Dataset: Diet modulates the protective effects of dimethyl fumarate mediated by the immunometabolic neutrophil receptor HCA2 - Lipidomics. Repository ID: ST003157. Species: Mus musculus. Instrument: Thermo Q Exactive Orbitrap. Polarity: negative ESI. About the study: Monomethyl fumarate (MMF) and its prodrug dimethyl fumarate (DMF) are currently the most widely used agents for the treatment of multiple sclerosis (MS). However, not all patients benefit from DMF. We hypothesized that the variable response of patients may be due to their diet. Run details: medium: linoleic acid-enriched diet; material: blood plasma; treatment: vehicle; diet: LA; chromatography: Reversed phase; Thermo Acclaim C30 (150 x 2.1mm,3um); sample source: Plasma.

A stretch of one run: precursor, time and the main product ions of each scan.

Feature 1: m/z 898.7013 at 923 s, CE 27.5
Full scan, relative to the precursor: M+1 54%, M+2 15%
strong (>30%): 89.025
medium (5-30%): 91.977

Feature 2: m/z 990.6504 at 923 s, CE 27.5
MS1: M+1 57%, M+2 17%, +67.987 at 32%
strong (>30%): 91.973 112.987
medium (5-30%): 205.063 242.951 272.862 274.094 314.910 438.224 441.397 606.318

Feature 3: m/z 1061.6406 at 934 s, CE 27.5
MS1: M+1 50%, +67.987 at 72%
strong (>30%): 112.987
medium (5-30%): 91.978 129.036 180.974 208.026 581.566
weak (<5%): 74.024 75.932

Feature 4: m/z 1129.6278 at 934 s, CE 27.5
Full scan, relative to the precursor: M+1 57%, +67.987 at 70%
strong (>30%): 112.987
medium (5-30%): 91.977 139.097 140.165 180.975 221.236 248.961 867.544

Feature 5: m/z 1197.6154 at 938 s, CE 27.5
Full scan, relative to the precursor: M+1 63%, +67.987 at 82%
strong (>30%): 91.972 91.978 112.987
medium (5-30%): 180.974 248.961 354.234 530.163 533.673 617.362 757.431

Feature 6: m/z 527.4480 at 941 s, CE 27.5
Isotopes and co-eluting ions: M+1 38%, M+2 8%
strong (>30%): 527.447
medium (5-30%): 58.608
weak (<5%): 91.974

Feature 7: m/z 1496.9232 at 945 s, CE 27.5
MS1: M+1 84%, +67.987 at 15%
strong (>30%): 306.083 1496.920
medium (5-30%): 262.095 1113.581 1189.782

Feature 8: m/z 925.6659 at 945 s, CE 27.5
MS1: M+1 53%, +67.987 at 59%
strong (>30%): 112.987
medium (5-30%): 91.971 91.978 96.975 390.678 424.683 484.726 797.656

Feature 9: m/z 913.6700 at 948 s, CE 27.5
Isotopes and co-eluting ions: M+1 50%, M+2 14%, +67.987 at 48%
strong (>30%): 91.973 112.987 361.310 362.314
medium (5-30%): 91.979 104.847 134.819 168.890 588.124 779.969

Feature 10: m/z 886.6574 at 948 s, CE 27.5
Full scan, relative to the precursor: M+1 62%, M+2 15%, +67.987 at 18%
strong (>30%): 279.233
medium (5-30%): 91.977 140.179 307.162 307.264 320.080 331.899 339.328

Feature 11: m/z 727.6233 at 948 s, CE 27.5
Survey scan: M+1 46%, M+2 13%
strong (>30%): 61.988 91.977
medium (5-30%): 52.009 55.920 138.007 196.177 279.232 307.869 313.920 497.285 520.142 543.104

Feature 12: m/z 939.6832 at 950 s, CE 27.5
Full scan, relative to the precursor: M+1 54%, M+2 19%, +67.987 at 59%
strong (>30%): 91.976 112.987
medium (5-30%): 504.419 536.127 811.672

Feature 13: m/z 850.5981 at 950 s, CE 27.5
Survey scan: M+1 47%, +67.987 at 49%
strong (>30%): 91.977 333.280
medium (5-30%): 60.024 80.971 167.945 202.234 262.850 300.034 305.247 317.698 399.481 520.535 721.447 731.437

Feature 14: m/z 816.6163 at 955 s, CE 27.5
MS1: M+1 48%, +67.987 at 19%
strong (>30%): 281.249
medium (5-30%): 91.977 370.737 476.584 546.194

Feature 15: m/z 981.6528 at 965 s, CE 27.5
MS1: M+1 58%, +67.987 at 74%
strong (>30%): 112.987
medium (5-30%): 91.977 785.657
weak (<5%): 180.974

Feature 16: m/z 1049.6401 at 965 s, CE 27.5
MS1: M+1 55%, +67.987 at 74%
strong (>30%): 112.987
medium (5-30%): 91.977 180.975

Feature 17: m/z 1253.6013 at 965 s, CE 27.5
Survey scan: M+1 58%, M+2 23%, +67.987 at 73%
strong (>30%): 91.973 112.987 180.974 248.960
medium (5-30%): 91.979 264.222 381.734 493.239 1094.103 1204.112

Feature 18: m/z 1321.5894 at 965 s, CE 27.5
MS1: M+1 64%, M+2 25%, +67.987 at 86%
strong (>30%): 91.975 112.987 248.961
medium (5-30%): 180.975 210.186 316.951 1250.372

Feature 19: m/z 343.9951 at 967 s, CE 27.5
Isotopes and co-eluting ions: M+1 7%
strong (>30%): 91.974 108.848 175.909 256.016 300.005

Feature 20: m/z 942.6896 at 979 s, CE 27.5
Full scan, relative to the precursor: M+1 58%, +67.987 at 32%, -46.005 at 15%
strong (>30%): 91.977 112.987
medium (5-30%): 139.038 464.671 503.312 779.845

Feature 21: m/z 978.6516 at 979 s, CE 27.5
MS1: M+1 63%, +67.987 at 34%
strong (>30%): 91.977 112.987
medium (5-30%): 117.894 202.128 442.376 520.489 881.433

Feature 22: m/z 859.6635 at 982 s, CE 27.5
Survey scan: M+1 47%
strong (>30%): 61.988
medium (5-30%): 91.977 168.044 799.669

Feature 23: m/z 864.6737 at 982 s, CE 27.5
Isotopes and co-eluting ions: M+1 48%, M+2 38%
strong (>30%): 91.977 324.806
medium (5-30%): 66.907 68.055 122.923

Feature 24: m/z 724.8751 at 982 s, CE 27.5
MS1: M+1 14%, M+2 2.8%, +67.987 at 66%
strong (>30%): 91.975 669.900
medium (5-30%): 54.920 55.038 324.377 331.679 341.091 366.233

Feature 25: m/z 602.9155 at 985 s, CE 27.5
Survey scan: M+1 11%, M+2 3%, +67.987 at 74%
strong (>30%): 86.040 91.975 112.987 548.077 571.018
medium (5-30%): 109.947 176.068 182.904 223.231

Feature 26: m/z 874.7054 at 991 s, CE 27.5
strong (>30%): 68.986 83.876 91.972 91.978 112.987 222.742 237.082 281.249 303.233 419.450
medium (5-30%): 89.025 104.108

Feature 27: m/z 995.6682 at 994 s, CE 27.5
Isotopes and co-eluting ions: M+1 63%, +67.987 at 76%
strong (>30%): 91.977 112.987
medium (5-30%): 91.859 106.116 141.143 187.028 228.049 285.150 420.263 799.673

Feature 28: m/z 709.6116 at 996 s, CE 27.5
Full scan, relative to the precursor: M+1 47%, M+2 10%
strong (>30%): 61.988
medium (5-30%): 91.977 262.209 651.021
weak (<5%): 134.827 148.983

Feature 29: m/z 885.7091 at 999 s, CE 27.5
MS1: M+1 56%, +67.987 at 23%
strong (>30%): 168.045 825.682
medium (5-30%): 91.974 224.770

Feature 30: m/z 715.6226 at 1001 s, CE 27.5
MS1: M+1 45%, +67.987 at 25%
strong (>30%): 61.988 91.975
medium (5-30%): 109.130 206.893 626.037

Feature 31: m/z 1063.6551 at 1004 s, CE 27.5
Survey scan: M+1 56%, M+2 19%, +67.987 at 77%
strong (>30%): 112.987
medium (5-30%): 91.973 91.979 180.974

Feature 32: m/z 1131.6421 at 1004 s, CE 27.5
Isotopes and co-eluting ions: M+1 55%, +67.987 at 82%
strong (>30%): 112.987
medium (5-30%): 91.976 180.974 248.961

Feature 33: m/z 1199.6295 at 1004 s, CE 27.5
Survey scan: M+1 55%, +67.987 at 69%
strong (>30%): 112.987
medium (5-30%): 91.977 180.974 248.960 552.713 627.987 1180.484
weak (<5%): 85.951 89.911 301.777

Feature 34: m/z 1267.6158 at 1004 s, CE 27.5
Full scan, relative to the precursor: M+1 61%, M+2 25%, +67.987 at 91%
strong (>30%): 112.987 248.960
medium (5-30%): 91.975 115.101 143.955 180.974 207.919 342.969 436.432 886.536

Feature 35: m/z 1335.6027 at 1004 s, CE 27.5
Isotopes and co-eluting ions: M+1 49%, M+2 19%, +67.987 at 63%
strong (>30%): 112.987 180.975 248.961
medium (5-30%): 102.134 200.960 316.949 479.438 806.900 1075.363

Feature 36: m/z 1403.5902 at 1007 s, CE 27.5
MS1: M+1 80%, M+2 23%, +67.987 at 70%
strong (>30%): 112.987 248.961
medium (5-30%): 124.161 182.913 203.008 214.779 227.190 316.948 373.105 506.877 584.519 1033.724 1110.265

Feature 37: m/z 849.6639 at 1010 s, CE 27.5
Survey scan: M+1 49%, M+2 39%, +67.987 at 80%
strong (>30%): 91.975 168.044 799.670
medium (5-30%): 61.041 75.893 77.892 223.230 474.466

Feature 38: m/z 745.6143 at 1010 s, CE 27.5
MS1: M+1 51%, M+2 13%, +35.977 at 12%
strong (>30%): 91.978 745.615
medium (5-30%): 91.971 97.980 282.910 354.913 393.302 424.037 711.857

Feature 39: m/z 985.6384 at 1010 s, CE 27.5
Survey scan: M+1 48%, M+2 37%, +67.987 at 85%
strong (>30%): 91.974 102.958
medium (5-30%): 158.848 359.101 412.389 586.346

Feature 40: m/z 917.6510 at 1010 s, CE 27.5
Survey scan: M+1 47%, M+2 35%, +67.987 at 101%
strong (>30%): 91.976 102.958
medium (5-30%): 89.030 274.226 355.265 611.282 799.659 879.907

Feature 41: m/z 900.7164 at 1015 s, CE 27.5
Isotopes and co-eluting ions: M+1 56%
strong (>30%): 89.025
medium (5-30%): 91.972 91.978

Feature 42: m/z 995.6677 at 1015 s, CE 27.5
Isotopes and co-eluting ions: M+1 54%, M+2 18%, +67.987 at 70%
strong (>30%): 91.973 112.987
medium (5-30%): 122.132 134.062 149.066 164.873 170.005 538.597 801.671

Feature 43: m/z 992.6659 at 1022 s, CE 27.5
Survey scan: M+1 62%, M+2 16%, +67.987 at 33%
strong (>30%): 91.975 112.987
medium (5-30%): 72.917 96.105 97.925 214.846 578.878

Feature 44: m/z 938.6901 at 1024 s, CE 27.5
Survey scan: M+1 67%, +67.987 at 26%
strong (>30%): 91.976 303.234 367.358
medium (5-30%): 73.878 91.971 115.860 126.907 126.937 222.831 315.907 349.159 377.324 803.810 932.726

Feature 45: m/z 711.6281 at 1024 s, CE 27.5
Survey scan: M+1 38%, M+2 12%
strong (>30%): 61.988 91.975
medium (5-30%): 62.890 73.080 106.143 201.902 287.927 518.449

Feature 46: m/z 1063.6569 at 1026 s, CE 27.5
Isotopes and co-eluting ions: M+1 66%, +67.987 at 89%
strong (>30%): 91.976 112.987
medium (5-30%): 150.138 180.974 336.327 339.336 532.690 657.739

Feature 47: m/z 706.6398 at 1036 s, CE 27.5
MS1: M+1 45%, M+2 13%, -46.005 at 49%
strong (>30%): 52.053 54.934 91.973 91.995 177.874 394.376

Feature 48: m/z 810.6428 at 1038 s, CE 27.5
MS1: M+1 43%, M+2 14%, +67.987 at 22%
strong (>30%): 91.975 333.280
medium (5-30%): 81.887 91.980 305.249

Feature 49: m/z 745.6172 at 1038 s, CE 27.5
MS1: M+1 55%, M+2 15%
strong (>30%): 745.615
medium (5-30%): 82.850
weak (<5%): 82.845 91.977

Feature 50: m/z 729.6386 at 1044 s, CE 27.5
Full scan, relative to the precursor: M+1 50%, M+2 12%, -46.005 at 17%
strong (>30%): 61.988
medium (5-30%): 91.972 91.979 157.089 188.069 596.685
weak (<5%): 75.955 168.807 346.859 429.748

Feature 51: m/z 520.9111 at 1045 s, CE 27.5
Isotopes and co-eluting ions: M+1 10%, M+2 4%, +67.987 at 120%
strong (>30%): 77.917 82.115 91.978 112.987 249.955 299.089 403.490
